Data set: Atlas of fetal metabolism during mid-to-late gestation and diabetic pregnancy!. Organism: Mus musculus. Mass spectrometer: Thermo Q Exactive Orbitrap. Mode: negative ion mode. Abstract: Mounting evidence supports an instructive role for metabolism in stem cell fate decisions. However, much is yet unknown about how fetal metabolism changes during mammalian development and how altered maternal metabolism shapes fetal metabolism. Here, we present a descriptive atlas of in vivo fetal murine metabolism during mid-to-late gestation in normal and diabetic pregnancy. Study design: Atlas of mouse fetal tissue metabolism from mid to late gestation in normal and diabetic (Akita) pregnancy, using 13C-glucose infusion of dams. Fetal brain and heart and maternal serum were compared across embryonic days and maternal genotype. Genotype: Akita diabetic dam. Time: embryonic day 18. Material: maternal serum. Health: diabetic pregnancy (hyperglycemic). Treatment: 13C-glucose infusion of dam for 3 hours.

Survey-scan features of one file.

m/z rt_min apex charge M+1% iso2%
182.896 0.27 1.0e5 - - -
182.946 0.56 3.1e4 - - -
167.052 0.67 2.2e4 - - -
182.935 0.73 1.3e5 - - -
183.030 0.78 6.5e4 - - -
185.028 0.78 2.1e4 - - -
182.956 1.01 8.2e4 - - -
184.930 1.07 3.6e4 - - -
184.952 1.07 2.6e4 - - -
166.047 1.07 1.8e4 - - -
182.899 1.12 7.5e4 - - -
166.111 1.12 1.8e4 - - -
343.062 1.18 2.2e4 - - -
167.052 1.18 2.1e4 - - -
166.076 1.24 3.6e4 - - -
79.955 1.24 3.3e4 - - -
166.031 1.24 2.7e4 - - -
184.892 1.35 3.9e4 - - -
367.356 1.45 4.2e5 - - -
857.515 1.45 3.5e5 - - -
309.014 1.45 3.5e5 - - -
485.434 1.45 3.5e5 - - -
77.478 1.45 3.0e5 - - -
333.135 1.45 2.7e5 - - -
485.212 1.49 4.9e5 - - -
485.133 1.49 4.7e5 - - -
297.279 1.49 4.7e5 - - -
486.568 1.49 4.6e5 - - -
547.237 1.49 4.5e5 - - -
547.134 1.49 4.0e5 - - -
326.146 1.49 3.7e5 - - -
816.536 1.49 3.1e5 - - -
637.304 1.49 2.7e5 - - -
892.567 1.49 1.8e5 - - -
121.572 1.49 1.8e5 - - -
279.185 1.54 5.3e5 - - -
309.173 1.54 4.8e5 - - -
256.344 1.54 4.5e5 - - -
547.619 1.54 4.4e5 - - -
281.373 1.54 4.0e5 - - -
281.200 1.54 3.6e5 - - -
331.263 1.54 3.6e5 - - -
293.177 1.54 3.4e5 - - -
335.151 1.54 3.2e5 - - -
255.291 1.54 3.0e5 - - -
353.199 1.54 2.3e5 - - -
428.206 1.54 2.3e5 - - -
212.177 1.54 2.1e5 - - -
295.263 1.54 2.0e5 - - -
96.284 1.54 1.9e5 - - -
483.263 1.54 1.8e5 - - -
299.258 1.59 5.0e5 - - -
280.325 1.59 4.3e5 - - -
371.112 1.59 3.8e5 - - -
278.371 1.59 3.6e5 - - -
325.310 1.59 3.3e5 - - -
70.816 1.59 2.9e5 - - -
280.331 1.59 2.8e5 - - -
249.148 1.59 2.2e5 - - -
279.283 1.63 5.2e5 - - -
270.206 1.63 4.8e5 - - -
322.237 1.63 4.7e5 - - -
281.297 1.63 4.2e5 - - -
256.127 1.63 4.0e5 - - -
279.110 1.63 3.8e5 - - -
249.185 1.63 3.6e5 - - -
281.144 1.63 3.3e5 - - -
243.195 1.63 3.1e5 - - -
403.187 1.63 3.0e5 - - -
96.285 1.63 3.0e5 - - -
483.440 1.63 2.8e5 - - -
233.153 1.63 2.4e5 - - -
239.058 1.63 2.4e5 - - -
117.018 1.63 1.4e5 - - -
485.555 1.68 4.7e5 - - -
278.297 1.68 4.6e5 - - -
429.154 1.68 4.0e5 - - -
278.123 1.68 3.8e5 - - -
279.105 1.68 3.7e5 - - -
283.386 1.68 3.7e5 - - -
278.264 1.68 3.2e5 - - -
306.206 1.68 3.1e5 - - -
399.143 1.68 2.9e5 - - -
401.123 1.68 2.7e5 - - -
281.138 1.68 2.7e5 - - -
85.028 1.68 2.6e5 - - -
223.169 1.68 2.4e5 - - -
209.153 1.68 2.1e5 - - -
278.368 1.68 2.0e5 - - -
210.148 1.68 2.0e5 - - -
235.169 1.68 2.0e5 - - -
307.274 1.68 1.9e5 - - -
204.101 1.68 1.9e5 - - -
182.896 1.68 1.5e5 - - -
525.279 1.73 4.8e5 - - -
213.148 1.73 4.7e5 - - -
278.195 1.73 4.3e5 - - -
500.275 1.73 3.9e5 - - -
251.128 1.73 3.7e5 - - -
341.279 1.73 3.6e5 - - -
91.243 1.73 3.5e5 - - -
619.286 1.73 2.7e5 - - -
287.185 1.73 2.6e5 - - -
498.287 1.73 2.5e5 - - -
187.132 1.73 2.4e5 - - -
429.116 1.73 2.3e5 - - -
290.211 1.73 1.9e5 - - -
326.232 1.77 5.4e5 - - -
280.199 1.77 5.1e5 - - -
349.001 1.77 3.5e5 - - -
165.039 1.77 3.3e5 - - -
149.023 1.77 2.9e5 - - -
437.265 1.77 2.7e5 - - -
349.237 1.77 2.7e5 - - -
287.221 1.77 2.4e5 - - -
279.123 1.77 2.4e5 - - -
156.114 1.77 2.3e5 - - -
273.133 1.77 2.2e5 - - -
570.338 1.77 2.1e5 - - -
182.988 1.77 1.9e5 - - -
167.106 1.77 1.8e5 - - -
421.153 1.77 1.7e5 - - -
887.553 1.77 1.6e5 - - -
155.070 1.82 4.7e5 - - -
149.106 1.82 3.8e5 - - -
299.221 1.82 3.6e5 - - -
476.276 1.82 3.2e5 - - -
113.059 1.82 3.2e5 - - -
358.185 1.82 2.5e5 - - -
227.127 1.82 2.4e5 - - -
198.112 1.82 2.3e5 - - -
184.133 1.82 2.2e5 - - -
578.307 1.82 2.1e5 - - -
241.107 1.82 1.9e5 - - -
324.217 1.82 1.9e5 - - -
299.185 1.82 1.5e5 - - -
433.148 1.87 5.3e5 - - -
359.185 1.87 5.2e5 - - -
333.006 1.87 4.7e5 - - -
99.043 1.87 4.5e5 - - -
554.306 1.87 3.9e5 - - -
185.117 1.87 3.8e5 - - -
151.038 1.87 2.3e5 - - -
537.328 1.87 2.3e5 - - -
512.266 1.87 2.2e5 - - -
435.249 1.87 2.1e5 - - -
185.080 1.87 2.1e5 - - -
213.014 1.87 1.7e5 - - -
465.142 1.91 5.2e5 - - -
285.206 1.91 5.0e5 - - -
255.126 1.91 4.3e5 - - -
389.195 1.91 4.2e5 - - -
156.026 1.91 3.0e5 - - -
186.148 1.91 2.5e5 - - -
410.238 1.91 2.0e5 - - -
143.070 1.91 1.7e5 - - -
182.935 1.91 1.6e5 - - -
257.138 1.91 1.3e5 - - -
141.090 1.96 5.0e5 - - -
213.159 1.96 4.5e5 - - -
186.112 1.96 4.3e5 - - -
145.122 1.96 4.1e5 - - -
283.191 1.96 3.9e5 - - -
159.101 1.96 3.5e5 - - -
228.159 1.96 3.2e5 - - -
313.118 1.96 2.6e5 - - -
283.318 1.96 2.5e5 - - -
445.112 1.96 2.4e5 - - -
164.976 1.96 2.4e5 - - -
169.085 1.96 2.1e5 - - -
173.117 1.96 2.0e5 - - -
268.154 1.96 1.8e5 - - -
156.101 1.96 1.8e5 - - -
278.301 1.96 1.7e5 - - -
281.101 1.96 1.5e5 - - -
243.122 1.96 1.4e5 - - -
229.143 1.96 1.3e5 - - -
139.075 1.96 1.1e5 - - -
311.076 2.01 5.4e5 - - -
377.195 2.01 5.2e5 - - -
267.159 2.01 5.0e5 - - -
267.123 2.01 4.8e5 - - -
127.075 2.01 4.4e5 - - -
157.085 2.01 4.1e5 - - -
184.096 2.01 3.9e5 - - -
200.128 2.01 3.7e5 - - -
225.112 2.01 3.5e5 - - -
281.175 2.01 3.5e5 - - -
267.086 2.01 3.3e5 - - -
255.159 2.01 3.3e5 - - -
183.101 2.01 3.3e5 - - -
145.085 2.01 3.3e5 - - -
216.123 2.01 3.2e5 - - -
241.143 2.01 2.9e5 - - -
163.015 2.01 2.8e5 - - -
187.096 2.01 2.4e5 - - -
154.086 2.01 2.1e5 - - -
201.112 2.01 2.0e5 - - -
238.126 2.01 1.9e5 - - -
363.216 2.01 1.8e5 - - -
320.133 2.01 1.7e5 - - -
295.081 2.01 1.7e5 - - -
197.080 2.01 1.5e5 - - -
215.091 2.01 1.4e5 - - -
175.096 2.01 1.2e5 - - -
201.075 2.01 1.2e5 - - -
137.023 2.10 5.1e5 - - -
165.054 2.10 4.9e5 - - -
203.000 2.10 3.4e5 - - -
144.044 2.10 1.9e5 - - -
220.063 2.10 1.5e5 - - -
135.085 2.10 8.9e4 - - -
171.010 2.15 4.9e5 - - -
93.033 2.15 1.3e5 - - -
113.023 2.15 1.1e5 - - -
173.989 2.15 7.5e4 - - -
107.048 2.15 7.1e4 - - -
156.065 2.20 5.4e5 - - -
249.087 2.20 4.8e5 1 14 -
188.091 2.20 3.3e5 - - -
665.298 2.20 3.1e5 1 39 -
206.021 2.20 1.1e5 - - -
161.117 2.20 7.3e4 - - -
191.101 2.20 5.3e4 - - -
273.090 2.20 5.2e4 - - -
91.020 2.25 4.5e5 - - -
243.022 2.25 3.4e5 - - -
206.138 2.25 2.1e5 - - -
280.311 2.25 1.7e5 - - -
172.964 2.25 1.0e5 - - -
171.055 2.25 9.1e4 - - -
103.075 2.25 9.0e4 - - -
171.112 2.25 8.0e4 - - -
242.006 2.25 5.3e4 - - -
134.059 2.25 4.8e4 - - -
186.112 2.30 3.5e5 - - -
417.117 2.30 2.9e5 - - -
200.037 2.30 1.3e5 - - -
139.005 2.30 6.8e4 - - -
172.930 2.30 6.8e4 - - -
208.006 2.30 6.3e4 - - -
253.049 2.30 5.0e4 - - -
337.201 2.30 4.5e4 - - -
217.070 2.30 3.5e4 - - -
173.985 2.35 3.6e5 - - -
280.318 2.35 6.6e4 - - -
271.094 2.35 3.8e4 - - -
192.060 2.35 3.5e4 - - -
188.034 2.40 2.4e5 1 10 -
275.102 2.40 8.0e4 - - -
98.023 2.40 6.9e4 - - -
116.070 2.40 6.6e4 - - -
205.107 2.40 3.0e4 - - -
245.092 2.46 5.2e5 1 16 7
121.028 2.46 4.2e5 1 9 -
138.018 2.46 1.1e5 - - -
105.988 2.46 5.9e4 - - -
182.945 2.46 4.0e4 - - -
415.080 2.46 4.0e4 - - -
127.050 2.46 3.6e4 - - -
117.040 2.46 3.2e4 - - -
379.211 2.46 2.6e4 - - -
125.034 2.51 5.1e5 - - -
133.085 2.51 3.5e5 - - -
241.082 2.51 1.6e5 - - -
361.044 2.51 1.4e5 - - -
182.954 2.51 8.5e4 - - -
174.021 2.51 5.0e4 - - -
727.369 2.51 4.9e4 - - -
247.027 2.51 4.3e4 - - -
255.278 2.51 4.1e4 - - -
109.027 2.51 3.8e4 - - -
295.081 2.51 3.2e4 - - -
217.016 2.56 3.3e5 - - -
146.026 2.56 1.5e5 - - -
98.954 2.56 9.4e4 - - -
337.037 2.56 9.4e4 - - -
280.215 2.56 5.0e4 - - -
295.129 2.56 3.2e4 - - -
304.077 2.56 3.1e4 - - -
178.033 2.56 2.5e4 - - -
176.037 2.61 5.4e5 - - -
182.898 2.61 1.1e5 - - -
263.058 2.61 9.8e4 - - -
229.118 2.61 7.1e4 - - -
255.341 2.61 3.3e4 - - -
182.980 2.61 3.3e4 - - -
192.980 2.61 3.1e4 - - -
227.292 2.61 2.6e4 - - -
242.982 2.66 2.7e5 - - -
186.075 2.66 7.6e4 - - -
173.044 2.66 5.1e4 - - -
126.054 2.66 3.2e4 - - -
125.023 2.66 2.5e4 - - -
420.127 2.66 2.4e4 - - -
191.091 2.66 2.1e4 - - -
161.080 2.71 4.2e4 - - -
117.068 2.71 3.0e4 - - -
404.190 2.71 2.6e4 - - -
326.105 2.71 2.2e4 - - -
231.076 2.76 4.3e5 1 14 -
144.065 2.76 2.0e5 - - -
142.049 2.76 1.9e5 - - -
144.011 2.76 1.1e5 - - -
100.021 2.76 8.8e4 - - -
418.120 2.76 8.5e4 - - -
199.017 2.76 4.4e4 - - -
191.081 2.76 4.1e4 - - -
168.029 2.76 3.0e4 - - -
261.087 2.76 2.8e4 - - -
423.138 2.76 2.3e4 - - -
367.080 2.82 1.4e5 - - -
137.034 2.82 1.2e5 - - -
96.958 2.82 1.1e5 - - -
113.034 2.82 1.1e5 - - -
224.031 2.82 4.8e4 - - -
275.048 2.82 4.8e4 - - -
336.078 2.82 4.5e4 - - -
125.989 2.82 3.6e4 - - -
457.057 2.82 2.1e4 - - -
284.124 2.82 2.1e4 - - -
152.985 2.82 2.0e4 - - -
188.001 2.87 2.5e5 - - -
85.028 2.87 2.3e5 - - -
177.021 2.87 1.8e5 - - -
186.054 2.87 1.6e5 - - -
194.044 2.87 7.5e4 - - -
125.005 2.87 5.5e4 - - -
194.011 2.87 3.4e4 - - -
246.006 2.87 3.2e4 - - -
413.136 2.87 3.0e4 - - -
204.912 2.87 2.0e4 - - -
199.060 2.92 1.6e5 - - -
155.070 2.92 1.5e5 - - -
119.070 2.92 9.6e4 - - -
154.062 2.92 8.6e4 - - -
122.966 2.92 6.3e4 - - -
127.038 2.92 5.8e4 - - -
284.088 2.92 3.4e4 - - -
204.980 2.92 3.4e4 - - -
166.076 2.92 2.8e4 - - -
114.067 2.92 2.6e4 - - -
193.060 2.92 2.5e4 - - -
329.099 2.92 2.2e4 - - -
219.086 2.92 2.1e4 - - -
290.028 2.92 2.0e4 - - -
227.066 2.97 7.6e4 - - -
169.016 2.97 5.1e4 - - -
152.045 2.97 4.1e4 - - -
151.015 2.97 3.5e4 - - -
167.045 2.97 3.4e4 - - -
248.113 2.97 3.3e4 - - -
197.956 2.97 2.3e4 - - -
133.990 3.03 3.8e5 - - -
353.064 3.03 1.2e5 - - -
211.036 3.03 5.6e4 - - -
203.996 3.03 5.6e4 - - -
210.043 3.03 5.0e4 - - -
204.053 3.03 4.0e4 - - -
158.044 3.03 3.2e4 - - -
184.953 3.03 2.8e4 - - -
255.087 3.03 2.7e4 - - -
353.195 3.03 2.4e4 - - -
166.956 3.03 2.3e4 - - -
246.960 3.03 2.2e4 - - -
233.011 3.08 1.4e5 - - -
103.027 3.08 1.0e5 - - -
182.954 3.08 9.1e4 - - -
204.034 3.08 8.2e4 - - -
103.035 3.08 4.7e4 - - -
243.134 3.08 3.5e4 - - -
277.118 3.08 3.3e4 - - -
204.086 3.08 2.7e4 - - -
146.059 3.08 2.0e4 - - -
180.065 3.08 1.9e4 - - -
341.101 3.08 1.7e4 - - -
222.043 3.08 1.5e4 - - -
227.996 3.13 2.5e5 - - -
190.049 3.13 1.5e5 1 13 -
203.001 3.13 1.3e5 - - -
298.955 3.13 9.9e4 - - -
252.086 3.13 9.8e4 - - -
445.076 3.13 6.2e4 - - -
204.055 3.13 5.9e4 - - -
149.045 3.13 3.5e4 - - -
197.962 3.13 3.1e4 - - -
192.032 3.13 2.4e4 - - -
145.013 3.13 1.9e4 - - -
205.063 3.13 1.9e4 - - -
135.986 3.13 1.8e4 - - -
83.012 3.13 1.8e4 - - -
247.002 3.13 1.8e4 - - -
220.060 3.13 1.6e4 - - -
261.043 3.18 3.2e5 1 13 -
226.047 3.18 2.3e5 1 11 -
222.076 3.18 1.6e5 - - -
415.152 3.18 1.4e5 1 21 -
182.897 3.18 9.9e4 - - -
158.059 3.18 8.7e4 - - -
103.011 3.18 8.6e4 - - -
